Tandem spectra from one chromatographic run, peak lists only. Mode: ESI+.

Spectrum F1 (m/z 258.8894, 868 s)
# Major [50-100%]
90.975
# Moderate [10-50%]
103.999,148.083,200.878,216.100,218.037
# Minor [0-10%]
159.093,216.145,241.106

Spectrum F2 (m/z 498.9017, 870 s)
# Major [50-100%]
226.951
# Moderate [10-50%]
80.950,90.976,128.950,135.001,158.963,178.051,216.925,218.921,224.863,226.928,292.180,296.980,362.927,432.995
# Minor [0-10%]
294.940,382.839,497.112

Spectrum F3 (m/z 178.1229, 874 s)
# Major [50-100%]
178.120
# Moderate [10-50%]
119.047,121.034,136.094,159.091
# Minor [0-10%]
153.930,162.104

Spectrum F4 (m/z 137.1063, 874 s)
# Major [50-100%]
137.107
# Moderate [10-50%]
136.071
# Minor [0-10%]
137.073

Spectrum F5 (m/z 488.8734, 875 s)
# Major [50-100%]
216.922,226.950,352.893
# Moderate [10-50%]
80.948,90.974,158.963,162.998,191.899,226.901,276.038,352.806,354.897,420.884,422.875,424.815,446.823,486.927,487.322

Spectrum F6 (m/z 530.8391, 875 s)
# Major [50-100%]
226.950
# Moderate [10-50%]
90.976,147.013,158.965,218.920,226.895,227.954,254.822,270.969,274.803,278.915,286.978,362.930,366.158,399.127,446.740,497.223,529.337

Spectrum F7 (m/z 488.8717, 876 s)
# Major [50-100%]
216.921,226.950
# Moderate [10-50%]
90.976,158.964,162.998,166.957,234.978,252.875,352.896,354.903,362.926,420.883,423.878,486.321,487.306
# Minor [0-10%]
220.870,353.160,421.809

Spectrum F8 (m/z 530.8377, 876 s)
# Major [50-100%]
226.951
# Moderate [10-50%]
90.976,158.962,406.802
# Minor [0-10%]
135.000,140.070,168.038,216.927,269.989,270.959,278.991,281.989,295.081,360.002,362.925,363.899,379.916,529.010

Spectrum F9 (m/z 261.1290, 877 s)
# Major [50-100%]
261.130
# Minor [0-10%]
90.976,156.955,158.963,172.994,177.088,181.002,191.940,204.011,206.110,224.119,228.954,233.213,245.156,246.104,259.113

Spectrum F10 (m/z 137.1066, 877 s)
# Major [50-100%]
137.106
# Minor [0-10%]
116.974,119.059

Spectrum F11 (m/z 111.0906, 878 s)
# Major [50-100%]
111.091
# Minor [0-10%]
88.006,96.008,97.009,98.007,100.015,105.009,106.013,108.013,109.018

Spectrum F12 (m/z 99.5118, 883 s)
# Major [50-100%]
97.009
# Moderate [10-50%]
88.003,96.008
# Minor [0-10%]
89.004,98.008

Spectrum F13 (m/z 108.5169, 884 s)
# Major [50-100%]
98.014,100.012,106.016

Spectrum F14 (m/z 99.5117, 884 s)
# Major [50-100%]
97.009
# Moderate [10-50%]
88.004
# Minor [0-10%]
74.941,79.040,83.998,87.006,96.008,98.000

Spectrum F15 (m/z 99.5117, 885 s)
# Major [50-100%]
97.009
# Moderate [10-50%]
88.005,98.009
# Minor [0-10%]
78.999,87.004,92.948,97.996

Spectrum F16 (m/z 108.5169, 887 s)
# Major [50-100%]
87.002,98.014
# Moderate [10-50%]
86.005,89.005,95.010,96.008,97.006,105.012
# Minor [0-10%]
77.996,86.114,88.006,97.949,99.945,101.009,104.014,105.999,106.011

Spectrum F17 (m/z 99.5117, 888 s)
# Major [50-100%]
97.009
# Moderate [10-50%]
87.003,88.004,96.008,98.007
# Minor [0-10%]
74.937,78.999,89.002

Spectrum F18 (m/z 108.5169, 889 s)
# Major [50-100%]
87.004
# Moderate [10-50%]
86.006,95.013,96.011,98.014
# Minor [0-10%]
77.946,77.999,87.033,88.953,95.031,95.994,96.135,97.010,99.013,100.010,104.016,104.997,105.014

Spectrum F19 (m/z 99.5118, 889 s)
# Major [50-100%]
87.004,96.009,97.009
# Moderate [10-50%]
88.003
# Minor [0-10%]
74.936,77.999,78.999,88.025,89.001,90.946,98.009

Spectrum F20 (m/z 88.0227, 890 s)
# Major [50-100%]
86.007
# Moderate [10-50%]
76.999

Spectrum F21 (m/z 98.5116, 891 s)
# Major [50-100%]
87.003,96.009
# Minor [0-10%]
77.999,86.007,90.947,95.011,95.029,97.009

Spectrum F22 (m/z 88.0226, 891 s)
# Major [50-100%]
86.006
# Moderate [10-50%]
77.999

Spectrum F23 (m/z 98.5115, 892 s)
# Major [50-100%]
87.003,96.009
# Minor [0-10%]
77.998,86.006,90.946,95.011,97.005

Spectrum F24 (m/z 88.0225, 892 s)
# Major [50-100%]
86.005
# Moderate [10-50%]
77.000,77.999

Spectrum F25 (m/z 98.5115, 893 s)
# Major [50-100%]
87.003,96.009
# Minor [0-10%]
77.999,86.007,95.012,97.009

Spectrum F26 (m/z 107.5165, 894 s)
# Major [50-100%]
86.007,93.009,95.012,105.999
# Moderate [10-50%]
76.997,79.020,94.020,96.940,97.953,98.884,104.017

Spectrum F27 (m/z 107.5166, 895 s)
# Major [50-100%]
86.006
# Moderate [10-50%]
75.012,79.019,87.942,90.908,93.020,95.011,96.007,97.952,98.016

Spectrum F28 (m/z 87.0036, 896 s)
# Major [50-100%]
84.015,87.003
# Moderate [10-50%]
77.998

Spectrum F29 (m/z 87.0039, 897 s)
# Major [50-100%]
87.004
# Minor [0-10%]
74.937,77.001,77.998,84.959,85.007

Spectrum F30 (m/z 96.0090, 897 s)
# Major [50-100%]
86.006,87.004
# Moderate [10-50%]
90.947,96.009
# Minor [0-10%]
77.997,89.003,94.013,94.066

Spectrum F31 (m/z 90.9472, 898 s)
# Major [50-100%]
87.003
# Moderate [10-50%]
90.946
# Minor [0-10%]
77.998,81.939

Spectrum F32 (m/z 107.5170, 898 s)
# Major [50-100%]
87.004
# Moderate [10-50%]
86.005,95.011,96.009,99.948
# Minor [0-10%]
77.999,86.933,90.948,99.012

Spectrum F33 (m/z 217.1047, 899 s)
# Major [50-100%]
217.105
# Moderate [10-50%]
176.970,214.920,215.089
# Minor [0-10%]
113.041,115.955,133.929,134.960,141.958,147.968,168.993,177.010,178.923,182.961,192.900,194.961,195.018,196.912

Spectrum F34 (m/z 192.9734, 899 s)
# Major [50-100%]
148.990,164.984
# Moderate [10-50%]
84.960,90.904,95.086,107.050,108.915,110.007,125.941,128.987,130.966,132.970,133.962,149.942,158.953,168.947,170.975,179.051

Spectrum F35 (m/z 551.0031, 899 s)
# Major [50-100%]
526.992,538.500
# Moderate [10-50%]
115.957,133.970,525.994,527.491,539.003
# Minor [0-10%]
90.945,282.883,336.814,433.936,453.952,482.745,527.994,528.496,529.511,537.506,539.457

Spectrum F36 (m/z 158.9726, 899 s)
# Major [50-100%]
90.947,97.969,113.964,114.972,131.973
# Moderate [10-50%]
106.992,107.951,115.979,116.978,117.933,128.952,135.946,141.958,146.961,150.978,153.957
# Minor [0-10%]
124.998,125.960

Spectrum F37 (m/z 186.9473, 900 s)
# Major [50-100%]
117.980,118.944,119.976,161.969,163.939,181.951
# Moderate [10-50%]
84.959,90.947,97.968,116.970,119.950,123.943,128.951,131.972,135.944,139.988,145.932,153.955

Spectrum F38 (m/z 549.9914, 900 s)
# Major [50-100%]
526.995,538.501
# Moderate [10-50%]
115.962,538.998
# Minor [0-10%]
113.962,133.969,367.105,453.960,461.725,496.307,524.793,525.988,526.486,527.488,527.991,537.999,539.503,540.709

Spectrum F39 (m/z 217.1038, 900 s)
# Major [50-100%]
217.106
# Moderate [10-50%]
90.948,134.956
# Minor [0-10%]
90.904,95.974,108.034,110.910,124.971,132.899,135.925,164.104,169.006,176.973,178.950,194.988,204.944,206.007,215.093

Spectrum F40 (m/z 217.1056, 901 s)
# Major [50-100%]
217.105
# Moderate [10-50%]
133.928,167.017,171.957,180.095,191.005,195.017,196.952,215.098
# Minor [0-10%]
135.923,146.961,148.955,153.935,176.931,176.977,191.951,192.005,213.878

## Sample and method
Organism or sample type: Mus musculus
Instrument: Bruker impact HD (Q-TOF)
Study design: Maternal and fetal metabolites of pregnant mice at embryonic day 16.5 were profiled by LC-MS.
Time: embryonic day 16.5
Project: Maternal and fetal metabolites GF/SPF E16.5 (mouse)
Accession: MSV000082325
